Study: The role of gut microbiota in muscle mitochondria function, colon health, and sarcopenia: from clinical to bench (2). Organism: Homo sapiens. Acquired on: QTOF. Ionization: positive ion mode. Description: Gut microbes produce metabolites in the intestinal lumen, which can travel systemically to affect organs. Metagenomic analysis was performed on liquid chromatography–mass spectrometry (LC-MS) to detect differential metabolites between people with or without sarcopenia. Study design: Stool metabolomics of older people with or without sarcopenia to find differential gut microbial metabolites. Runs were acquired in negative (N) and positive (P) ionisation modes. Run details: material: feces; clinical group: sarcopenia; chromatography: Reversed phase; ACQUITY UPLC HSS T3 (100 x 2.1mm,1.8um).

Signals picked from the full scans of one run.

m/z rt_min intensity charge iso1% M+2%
130.159 0.22 3.7e2 - - -
694.139 0.26 2.9e2 - - -
959.959 0.43 3.6e2 - - -
158.963 0.49 3.8e2 - - -
107.967 0.54 2.4e2 - - -
694.138 0.63 2.8e2 - - -
959.959 0.66 3.3e2 - - -
112.896 0.68 1.6e3 - - -
285.893 0.68 1.2e3 - - -
458.931 0.69 1.6e3 - - -
463.012 0.69 1.2e3 - - -
237.892 0.69 8.0e2 - - -
365.860 0.69 7.8e2 - - -
392.905 0.69 7.8e2 - - -
300.946 0.69 5.7e2 - - -
335.868 0.69 5.6e2 - - -
365.036 0.69 5.5e2 - - -
714.893 0.69 5.3e2 - - -
318.918 0.70 9.3e2 - - -
380.925 0.70 7.2e2 - - -
398.922 0.70 4.6e2 - - -
465.010 0.70 4.6e2 - - -
282.948 0.70 3.5e2 - - -
308.850 0.70 3.2e2 - - -
628.821 0.71 1.5e3 - - -
610.849 0.71 1.3e3 - - -
670.858 0.71 1.2e3 - - -
530.846 0.71 1.2e3 - - -
672.856 0.71 7.5e2 - - -
416.894 0.71 7.3e2 - - -
654.883 0.71 6.9e2 - - -
432.869 0.71 6.9e2 - - -
514.871 0.71 6.8e2 - - -
612.847 0.71 6.3e2 - - -
496.897 0.71 5.1e2 - - -
560.988 0.71 4.3e2 - - -
576.878 0.71 4.1e2 - - -
418.978 0.71 3.8e2 - - -
658.966 0.71 3.1e2 - - -
770.832 0.71 3.0e2 - - -
478.902 0.72 4.2e2 - - -
225.022 0.72 2.9e2 - - -
146.165 0.73 1.0e3 - - -
212.842 0.73 9.7e2 - - -
405.954 0.73 1.4e3 - - -
165.967 0.73 1.0e3 - - -
181.962 0.73 6.7e2 - - -
296.066 0.74 1.4e3 - - -
114.893 0.74 7.0e2 - - -
407.953 0.74 4.8e2 - - -
222.988 0.74 4.1e2 - - -
186.053 0.76 1.1e3 - - -
200.068 0.76 1.1e3 - - -
252.015 0.76 6.7e2 - - -
307.978 0.76 6.1e2 - - -
334.892 0.78 1.2e3 - - -
528.847 0.78 1.1e3 - - -
236.915 0.78 7.6e2 - - -
218.942 0.78 4.7e2 - - -
193.998 0.80 1.5e3 - - -
184.074 0.80 8.2e2 - - -
179.982 0.80 7.9e2 - - -
236.008 0.80 5.9e2 - - -
169.074 0.80 5.4e2 - - -
198.089 0.81 1.4e3 - - -
279.998 0.81 1.2e3 - - -
191.983 0.81 1.0e3 - - -
268.231 0.81 9.1e2 - - -
107.127 0.81 6.3e2 - - -
183.090 0.82 1.3e3 - - -
154.085 0.82 1.3e3 - - -
260.053 0.82 1.3e3 - - -
201.160 0.82 4.5e2 - - -
123.092 0.83 1.7e3 - - -
167.117 0.83 1.3e3 - - -
153.102 0.83 1.2e3 - - -
213.124 0.83 8.9e2 - - -
242.042 0.83 8.0e2 - - -
363.068 0.83 7.2e2 - - -
183.112 0.83 7.2e2 - - -
261.194 0.83 6.8e2 - - -
103.040 0.83 4.7e2 - - -
135.091 0.83 4.0e2 - - -
109.077 0.83 3.9e2 - - -
72.045 0.83 2.9e2 - - -
81.045 0.83 1.6e3 - - -
116.071 0.83 1.6e3 - - -
303.227 0.83 1.5e3 - - -
277.212 0.83 1.4e3 - - -
296.226 0.83 1.4e3 - - -
139.051 0.83 1.2e3 - - -
70.066 0.83 1.2e3 - - -
137.107 0.83 1.2e3 - - -
124.039 0.83 1.1e3 - - -
138.056 0.83 9.5e2 - - -
86.061 0.83 7.7e2 - - -
96.068 0.83 6.2e2 - - -
304.233 0.83 6.1e2 - - -
197.128 0.83 6.0e2 - - -
55.055 0.84 1.4e3 - - -
154.097 0.84 9.5e2 - - -
149.107 0.84 8.7e2 - - -
148.097 0.84 8.3e2 - - -
203.140 0.84 8.0e2 - - -
190.144 0.84 7.2e2 - - -
304.140 0.84 6.4e2 - - -
227.139 0.84 5.2e2 - - -
162.112 0.85 1.0e3 - - -
186.087 0.85 9.4e2 - - -
168.114 0.85 8.5e2 - - -
195.113 0.85 7.9e2 - - -
185.129 0.85 5.4e2 - - -
246.109 0.85 5.4e2 - - -
252.171 0.85 4.5e2 - - -
225.124 0.85 4.0e2 - - -
233.149 0.85 3.9e2 - - -
173.140 0.86 7.2e2 - - -
182.058 0.87 1.5e3 - - -
137.046 0.87 5.5e2 - - -
317.039 0.88 6.0e2 - - -
225.010 0.88 9.1e2 - - -
122.003 0.88 7.9e2 - - -
117.022 0.88 6.7e2 - - -
73.975 0.88 6.2e2 - - -
116.977 0.89 1.6e3 - - -
74.983 0.89 1.5e3 - - -
240.988 0.89 1.2e3 - - -
385.029 0.89 1.1e3 - - -
412.992 0.89 9.3e2 - - -
333.017 0.89 8.7e2 - - -
171.097 0.89 8.2e2 - - -
322.988 0.89 8.0e2 - - -
416.978 0.89 7.3e2 - - -
338.966 0.89 5.2e2 - - -
160.181 0.89 4.3e2 - - -
130.512 0.89 4.3e2 - - -
420.964 0.89 3.7e2 - - -
131.010 0.89 3.0e2 - - -
334.978 0.90 1.2e3 - - -
81.991 0.90 1.2e3 - - -
171.149 0.90 8.4e2 - - -
180.981 0.90 8.1e2 - - -
69.070 0.90 8.1e2 - - -
256.964 0.90 7.5e2 - - -
174.160 0.90 5.1e2 - - -
244.017 0.90 3.9e2 - - -
84.959 0.90 3.8e2 - - -
307.015 0.90 3.6e2 - - -
243.017 0.91 1.7e3 - - -
200.176 0.91 1.2e3 - - -
122.500 0.91 1.2e3 - - -
83.494 0.91 1.2e3 - - -
74.479 0.91 8.9e2 - - -
274.967 0.91 6.3e2 - - -
278.953 0.91 6.2e2 - - -
158.166 0.91 5.4e2 - - -
138.000 0.91 5.2e2 - - -
262.979 0.91 5.1e2 - - -
75.982 0.91 4.4e2 - - -
91.505 0.91 4.2e2 - - -
223.096 0.92 6.8e2 - - -
185.164 0.92 6.2e2 - - -
287.245 0.92 5.7e2 - - -
102.970 0.92 5.2e2 - - -
119.001 0.92 2.9e2 - - -
185.140 0.93 8.0e2 - - -
214.981 0.93 4.3e2 - - -
194.962 0.93 8.1e2 - - -
242.000 0.94 1.2e3 - - -
351.976 0.94 1.1e3 - - -
236.176 0.94 9.8e2 - - -
169.097 0.94 7.1e2 - - -
179.964 0.94 6.5e2 - - -
243.135 0.94 6.2e2 - - -
152.071 0.94 5.8e2 - - -
219.134 0.94 4.4e2 - - -
182.081 0.94 4.3e2 - - -
203.150 0.94 3.9e2 - - -
292.995 0.94 3.6e2 - - -
272.975 0.94 3.3e2 - - -
62.991 0.94 3.2e2 - - -
132.138 0.95 1.6e3 - - -
159.149 0.95 1.3e3 - - -
124.039 0.95 8.1e2 - - -
229.129 0.95 6.7e2 - - -
187.108 0.95 4.6e2 - - -
189.124 0.95 3.5e2 - - -
150.059 0.95 3.3e2 - - -
116.107 0.96 1.7e3 - - -
270.976 0.96 6.3e2 - - -
199.181 0.96 5.4e2 - - -
168.150 0.96 3.2e2 - - -
230.960 0.96 2.9e2 - - -
72.045 0.97 9.3e2 - - -
51.477 0.97 6.0e2 - - -
56.050 0.97 4.8e2 - - -
165.103 0.97 4.5e2 - - -
257.150 0.97 4.4e2 - - -
196.957 0.97 4.1e2 - - -
98.470 0.97 3.7e2 - - -
84.045 0.97 2.8e2 - - -
257.978 0.98 1.4e3 - - -
201.159 0.98 9.5e2 - - -
182.166 0.98 9.4e2 - - -
237.146 0.98 6.1e2 - - -
357.224 0.98 6.0e2 - - -
98.497 0.98 5.7e2 - - -
140.071 0.98 5.6e2 - - -
288.108 0.98 5.5e2 - - -
83.050 0.98 5.2e2 - - -
206.165 0.98 5.1e2 - - -
239.139 0.98 4.0e2 - - -
203.176 0.98 3.9e2 - - -
78.014 0.98 3.4e2 - - -
130.109 0.98 1.7e3 - - -
135.092 0.98 1.5e3 - - -
144.989 0.98 1.1e3 - - -
171.113 0.98 8.9e2 - - -
55.055 0.98 8.6e2 - - -
272.197 0.98 5.0e2 - - -
110.061 0.98 3.3e2 - - -
116.071 0.98 2.9e2 - - -
105.982 0.99 1.4e3 - - -
329.988 0.99 1.4e3 - - -
61.012 0.99 1.3e3 - - -
112.087 0.99 1.2e3 - - -
209.964 0.99 9.1e2 - - -
130.087 0.99 8.2e2 - - -
98.993 0.99 7.9e2 - - -
150.951 0.99 6.1e2 - - -
335.991 0.99 3.5e2 - - -
148.971 0.99 3.4e2 - - -
259.140 0.99 3.0e2 - - -
367.952 0.99 2.8e2 - - -
144.048 1.00 1.2e3 - - -
292.957 1.00 3.2e2 - - -
134.920 1.00 3.0e2 - - -
65.994 1.01 6.9e2 - - -
233.149 1.01 4.8e2 - - -
249.979 1.01 4.7e2 - - -
62.019 1.01 4.2e2 - - -
183.113 1.02 1.5e3 - - -
213.124 1.02 1.4e3 - - -
96.068 1.02 9.9e2 - - -
117.055 1.02 9.0e2 - - -
109.076 1.02 5.5e2 - - -
137.504 1.02 4.1e2 - - -
103.124 1.03 1.3e3 - - -
69.070 1.03 1.2e3 - - -
149.107 1.03 1.6e3 - - -
146.164 1.03 1.6e3 - - -
243.102 1.03 6.9e2 - - -
175.144 1.03 4.8e2 - - -
216.171 1.03 4.7e2 - - -
152.071 1.03 3.8e2 - - -
129.139 1.03 3.6e2 - - -
73.084 1.04 1.1e3 - - -
183.089 1.04 5.0e2 - - -
74.061 1.05 8.7e2 - - -
89.108 1.05 6.5e2 - - -
491.246 1.07 4.3e2 - - -
260.197 1.08 8.1e2 - - -
187.144 1.08 7.3e2 - - -
205.118 1.08 4.9e2 - - -
189.160 1.08 4.6e2 - - -
112.087 1.09 1.2e3 - - -
185.129 1.09 1.1e3 - - -
100.076 1.10 1.6e3 - - -
225.124 1.11 9.3e2 - - -
113.108 1.11 5.9e2 - - -
200.175 1.11 3.9e2 - - -
87.044 1.11 3.6e2 - - -
211.144 1.11 3.6e2 - - -
118.086 1.12 1.5e3 - - -
175.108 1.12 1.5e3 - - -
197.128 1.12 1.2e3 - - -
212.140 1.12 1.2e3 - - -
227.139 1.12 9.5e2 - - -
203.139 1.12 9.1e2 - - -
226.108 1.12 8.7e2 - - -
56.050 1.12 7.8e2 - - -
102.055 1.12 7.8e2 - - -
251.139 1.12 7.8e2 - - -
168.066 1.12 7.1e2 - - -
207.113 1.12 6.6e2 - - -
199.108 1.12 5.4e2 - - -
237.123 1.12 5.2e2 - - -
239.141 1.12 5.0e2 - - -
125.107 1.12 4.9e2 - - -
95.024 1.12 4.6e2 - - -
389.239 1.12 4.5e2 - - -
270.134 1.12 4.3e2 - - -
260.159 1.12 3.7e2 - - -
155.117 1.12 3.5e2 - - -
271.166 1.12 2.6e2 - - -
136.062 1.12 1.5e3 - - -
116.070 1.12 1.4e3 - - -
228.159 1.12 1.2e3 - - -
245.150 1.12 1.0e3 - - -
144.102 1.12 9.6e2 - - -
241.155 1.12 9.1e2 - - -
194.165 1.12 8.6e2 - - -
266.186 1.12 8.5e2 - - -
332.181 1.12 8.4e2 - - -
372.223 1.12 7.8e2 - - -
228.097 1.12 7.8e2 - - -
212.092 1.12 7.3e2 - - -
119.050 1.12 6.9e2 - - -
164.073 1.12 6.7e2 - - -
269.156 1.12 6.4e2 - - -
217.118 1.12 6.0e2 - - -
342.154 1.12 6.0e2 - - -
210.113 1.12 5.9e2 - - -
154.087 1.12 5.7e2 - - -
184.144 1.12 5.7e2 - - -
187.108 1.12 5.6e2 - - -
269.112 1.12 5.3e2 - - -
170.081 1.12 4.9e2 - - -
344.181 1.12 4.8e2 - - -
378.175 1.12 4.8e2 - - -
196.096 1.12 4.3e2 - - -
243.136 1.12 4.2e2 - - -
94.041 1.12 4.1e2 - - -
229.156 1.12 3.8e2 - - -
180.102 1.12 3.7e2 - - -
198.076 1.12 2.9e2 - - -
123.044 1.13 1.7e3 - - -
159.028 1.13 1.4e3 - - -
380.238 1.13 1.2e3 - - -
213.124 1.13 9.3e2 - - -
91.055 1.13 7.5e2 - - -
255.133 1.13 6.4e2 - - -
147.044 1.13 6.2e2 - - -
310.212 1.13 5.9e2 - - -
246.146 1.13 5.6e2 - - -
80.050 1.13 4.9e2 - - -
95.049 1.13 4.3e2 - - -
144.066 1.13 4.2e2 - - -
110.035 1.13 4.1e2 - - -
289.140 1.13 4.1e2 - - -
253.118 1.13 4.0e2 - - -
201.123 1.13 3.8e2 - - -
211.113 1.13 3.4e2 - - -
233.149 1.14 1.3e3 - - -
274.069 1.14 1.0e3 - - -
186.077 1.14 8.9e2 - - -
186.124 1.14 7.9e2 - - -
200.102 1.14 6.2e2 - - -
126.066 1.14 4.5e2 - - -
375.180 1.14 3.9e2 - - -
215.102 1.15 1.4e3 - - -
181.098 1.15 4.1e2 - - -
184.107 1.15 3.2e2 - - -
65.994 1.15 3.0e2 - - -
84.045 1.16 7.2e2 - - -
172.107 1.16 6.7e2 - - -
312.144 1.16 6.6e2 - - -
237.086 1.16 4.9e2 - - -
244.202 1.16 3.7e2 - - -
247.129 1.17 1.7e3 - - -
229.118 1.17 1.2e3 - - -
261.144 1.17 4.5e2 - - -
112.954 1.17 3.4e2 - - -
230.223 1.17 3.1e2 - - -
77.039 1.17 5.2e2 - - -
74.061 1.18 1.2e3 - - -
140.069 1.18 7.6e2 - - -
76.076 1.18 4.2e2 - - -
343.012 1.18 3.3e2 - - -
214.093 1.19 8.5e2 - - -
268.025 1.19 5.0e2 - - -
323.048 1.19 4.8e2 - - -
301.143 1.20 1.5e3 - - -
305.056 1.20 1.4e3 - - -
176.065 1.20 8.5e2 - - -
308.084 1.20 7.3e2 - - -
246.042 1.20 6.3e2 - - -
233.044 1.20 6.0e2 - - -
248.063 1.20 5.8e2 - - -
379.156 1.20 5.4e2 - - -
252.051 1.20 4.2e2 - - -
292.101 1.21 7.1e2 - - -
151.123 1.21 5.3e2 - - -
257.118 1.21 3.8e2 - - -
198.160 1.21 3.2e2 - - -
226.155 1.22 1.6e3 - - -
229.154 1.22 1.2e3 - - -
87.044 1.22 3.8e2 - - -
221.027 1.23 5.5e2 - - -
133.031 1.23 4.4e2 - - -
233.113 1.23 3.2e2 - - -
235.991 1.24 1.2e3 - - -
186.054 1.24 4.2e2 - - -
346.197 1.24 4.1e2 - - -
209.128 1.25 1.1e3 - - -
174.124 1.25 9.4e2 - - -
202.032 1.25 6.7e2 - - -
161.092 1.25 6.4e2 - - -
113.994 1.25 5.2e2 - - -
223.107 1.25 4.5e2 - - -
